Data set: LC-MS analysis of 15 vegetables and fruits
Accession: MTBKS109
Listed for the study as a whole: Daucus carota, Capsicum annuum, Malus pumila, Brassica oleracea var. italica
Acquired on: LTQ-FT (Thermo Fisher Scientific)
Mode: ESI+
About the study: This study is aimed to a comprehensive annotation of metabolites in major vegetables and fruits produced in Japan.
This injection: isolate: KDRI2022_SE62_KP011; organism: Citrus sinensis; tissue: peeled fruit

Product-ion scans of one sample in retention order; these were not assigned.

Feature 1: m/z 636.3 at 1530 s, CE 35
strong (>30%): 353.2
medium (5-30%): 322.3

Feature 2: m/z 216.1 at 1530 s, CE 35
strong (>30%): 198.1
medium (5-30%): 125.9

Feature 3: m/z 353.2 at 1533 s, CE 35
strong (>30%): 159.9 191.0 310.1 322.2
medium (5-30%): 148.0

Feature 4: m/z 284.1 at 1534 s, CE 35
strong (>30%): 151.9
weak (<5%): 266.9

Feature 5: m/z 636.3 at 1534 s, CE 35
strong (>30%): 353.2
medium (5-30%): 322.1
weak (<5%): 310.2

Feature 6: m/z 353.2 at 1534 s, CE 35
strong (>30%): 161.0 192.1 311.1 323.1
medium (5-30%): 147.9 149.0 160.0 191.0 310.1 322.3

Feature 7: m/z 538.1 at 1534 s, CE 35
strong (>30%): 334.1 409.2
medium (5-30%): 231.1 306.1 520.2
weak (<5%): 317.2

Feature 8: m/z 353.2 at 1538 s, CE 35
strong (>30%): 160.0 191.0 310.1 322.2
medium (5-30%): 148.0
weak (<5%): 292.1

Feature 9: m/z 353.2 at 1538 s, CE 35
strong (>30%): 161.0 192.0 311.1 323.2
medium (5-30%): 148.0 149.0 160.0 191.0 310.2 322.2
weak (<5%): 293.2 336.2

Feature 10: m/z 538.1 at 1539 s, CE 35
strong (>30%): 334.0 409.0
medium (5-30%): 231.1 306.0 317.0 520.2

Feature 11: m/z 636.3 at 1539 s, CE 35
strong (>30%): 353.2
weak (<5%): 310.2 322.2

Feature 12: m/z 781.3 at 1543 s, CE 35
strong (>30%): 353.1 395.4 483.4 529.2 560.9 630.0 644.2 648.0 648.9 690.1 716.5 763.3
medium (5-30%): 331.3 439.1 442.2 515.2 519.2 645.5 700.2 753.3 762.4
